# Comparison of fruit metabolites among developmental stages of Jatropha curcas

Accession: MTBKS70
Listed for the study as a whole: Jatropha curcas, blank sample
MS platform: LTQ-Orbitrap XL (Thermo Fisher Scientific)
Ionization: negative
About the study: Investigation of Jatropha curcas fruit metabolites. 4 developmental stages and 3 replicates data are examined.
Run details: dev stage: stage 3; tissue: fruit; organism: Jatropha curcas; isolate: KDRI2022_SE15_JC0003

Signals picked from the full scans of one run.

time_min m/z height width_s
19.44 1426.102 8.1e4 18
19.44 950.931 7.0e4 16
19.47 585.017 1.9e5 20
19.47 452.030 1.8e5 36
19.47 498.035 1.1e5 18
19.47 565.064 1.1e5 10
19.47 453.038 1.1e5 16
19.47 166.998 9.1e4 21
19.47 1013.073 8.5e4 20
19.47 951.966 7.9e4 16
19.50 1435.109 6.0e5 11
19.50 483.077 1.0e5 11
19.53 1109.132 1.8e5 10
19.53 1204.638 1.7e5 10
19.53 1104.385 8.3e4 14
19.53 1109.035 8.3e4 18
19.53 1497.109 7.2e4 10
19.53 1380.118 6.9e4 10
19.55 474.025 6.7e5 11
19.55 1443.106 2.8e5 8
19.55 1145.069 1.9e5 10
19.55 664.028 1.7e5 18
19.55 572.031 1.6e5 16
19.55 665.026 1.5e5 13
19.55 438.033 1.1e5 21
19.55 1283.651 7.8e4 8
19.55 1133.625 7.3e4 16
19.55 577.045 7.0e4 21
19.55 1385.445 7.0e4 6
19.58 949.056 5.8e5 11
19.58 1212.634 1.4e5 10
19.58 1109.148 1.1e5 8
19.58 969.206 1.1e5 16
19.58 573.061 1.1e5 16
19.58 175.025 1.0e5 10
19.58 593.516 8.5e4 16
19.58 657.585 7.3e4 13
19.60 1118.098 3.6e5 14
19.60 433.207 2.7e5 10
19.60 1316.178 1.3e5 13
19.60 1003.045 1.1e5 11
19.60 561.032 8.6e4 6
19.60 1385.782 7.8e4 13
19.60 501.018 7.4e4 14
19.63 1047.086 2.3e5 11
19.63 468.038 1.1e5 15
19.63 452.532 1.0e5 29
19.63 588.037 7.1e4 19
19.66 467.035 4.7e5 19
19.66 593.014 1.3e5 13
19.66 225.056 1.2e5 28
19.66 179.052 8.9e4 13
19.69 207.059 6.7e5 32
19.69 355.103 2.4e5 8
19.69 1145.114 1.8e5 15
19.69 344.988 1.6e5 13
19.69 300.998 1.4e5 39
19.69 673.032 1.1e5 12
19.69 1477.217 9.8e4 13
19.71 1039.589 7.5e5 21
19.71 1127.605 6.2e5 10
19.71 586.051 9.3e4 15
19.71 431.191 8.9e4 7
19.74 427.181 4.2e5 8
19.74 1163.080 1.2e5 12
19.74 585.217 1.0e5 7
19.74 381.176 9.7e4 7
19.74 225.067 9.6e4 107
19.77 661.049 2.4e5 8
19.77 1147.073 1.7e5 10
19.77 1476.212 1.2e5 13
19.77 644.075 7.6e4 18
19.77 225.055 7.5e4 15
19.80 505.098 3.5e5 10
19.80 317.040 2.7e5 10
19.80 579.062 1.5e5 8
19.80 573.033 1.1e5 11
19.82 965.088 4.4e5 8
19.82 374.999 2.6e5 8
19.82 331.009 2.1e5 10
19.82 133.014 1.7e5 23
19.82 159.066 1.0e5 8
19.82 1159.131 9.5e4 6
19.85 1101.066 1.8e5 10
19.85 194.988 1.3e5 83
19.85 363.093 1.2e5 11
19.85 221.003 1.2e5 8
19.85 112.986 1.0e5 23
19.85 406.993 9.3e4 9
19.85 1321.162 7.5e4 6
19.85 136.988 6.8e4 11
19.88 140.011 3.5e5 9
19.88 219.006 3.2e5 11
19.88 747.177 3.0e5 8
19.88 168.006 2.9e5 9
19.88 124.017 2.7e5 8
19.88 139.004 2.0e5 11
19.88 111.009 1.3e5 11
19.88 388.968 1.0e5 18
19.88 1013.356 9.9e4 9
19.88 1242.150 8.0e4 11
19.88 797.425 7.7e4 9
19.88 199.060 7.7e4 24
19.88 127.004 7.7e4 11
19.90 1127.287 5.5e5 8
19.90 1283.110 3.9e5 9
19.90 912.248 1.8e5 8
19.90 183.026 1.6e5 11
19.90 1233.144 9.9e4 8
19.90 183.023 7.1e4 11
19.93 641.051 3.8e5 8
19.93 769.197 3.2e5 8
19.93 1167.282 1.2e5 8
19.93 246.025 7.8e4 10
19.93 577.118 7.0e4 16
19.95 449.108 2.7e5 16
19.95 723.192 2.5e5 8
19.95 787.098 2.2e5 10
19.95 593.150 2.2e5 8
19.95 603.115 1.3e5 10
19.95 393.046 1.0e5 8
19.95 325.092 8.8e4 8
19.95 491.046 8.3e4 16
19.98 566.043 3.0e5 11
19.98 315.072 2.8e5 8
19.98 952.242 1.6e5 10
19.98 225.057 9.2e4 22
19.98 601.118 8.9e4 10
19.98 865.197 8.1e4 16
20.01 639.111 2.1e5 8
20.01 1262.147 1.2e5 11
20.04 1001.109 4.2e5 13
20.04 335.077 1.3e5 10
20.04 500.051 1.1e5 13
20.04 951.106 1.1e5 13
20.04 1271.154 8.7e4 13
20.04 639.155 7.0e4 10
20.06 452.030 3.3e5 30
20.06 493.043 1.5e5 10
20.06 289.071 1.1e5 9
20.06 1428.617 9.6e4 21
20.06 559.035 8.7e4 5
20.06 968.577 8.3e4 19
20.06 586.517 7.7e4 28
20.09 1319.195 2.4e5 19
20.09 300.999 2.2e5 30
20.09 594.022 1.1e5 19
20.09 645.054 1.0e5 10
20.09 1291.116 9.2e4 10
20.09 595.020 8.0e4 23
20.09 1134.632 7.5e4 24
20.09 1418.602 7.3e4 21
20.12 969.585 6.7e5 14
20.12 337.092 6.4e5 11
20.12 960.579 4.1e5 22
20.12 585.017 1.7e5 21
20.12 1427.111 1.7e5 14
20.12 574.070 1.1e5 18
20.12 1032.079 8.8e4 20
20.12 509.026 7.2e4 31
20.15 425.072 5.1e5 9
20.15 1445.122 3.2e5 18
20.15 1005.060 2.8e5 21
20.15 1436.116 2.4e5 16
20.15 961.081 2.2e5 21
20.15 1437.620 1.9e5 14
20.15 951.030 1.4e5 13
20.15 507.040 1.3e5 16
20.15 596.116 1.0e5 19
20.15 502.026 1.0e5 17
20.15 1037.071 7.6e4 22
20.15 577.206 7.3e4 25
20.18 1437.121 3.2e5 19
20.18 351.129 2.1e5 9
20.18 565.064 1.7e5 25
20.18 1189.052 1.1e5 18
20.18 225.057 1.1e5 23
20.18 539.212 8.6e4 7
20.18 438.032 8.1e4 20
20.18 741.129 7.0e4 11
20.21 801.078 2.6e5 16
20.21 1427.613 2.1e5 18
20.21 471.048 1.7e5 13
20.21 568.041 1.6e5 13
20.21 586.015 1.3e5 25
20.21 603.105 1.1e5 7
20.21 915.042 7.2e4 22
20.24 1137.089 4.6e5 13
20.24 1318.192 3.2e5 21
20.24 1053.085 2.0e5 11
20.24 493.021 1.2e5 19
20.24 452.532 1.2e5 27
20.24 453.038 1.1e5 35
20.24 899.202 7.9e4 24
20.27 943.104 1.3e5 11
20.27 933.029 6.8e4 21
20.30 403.160 1.2e5 9
20.30 1131.088 8.9e4 9
20.30 199.063 7.0e4 35
20.30 1157.071 6.7e4 14
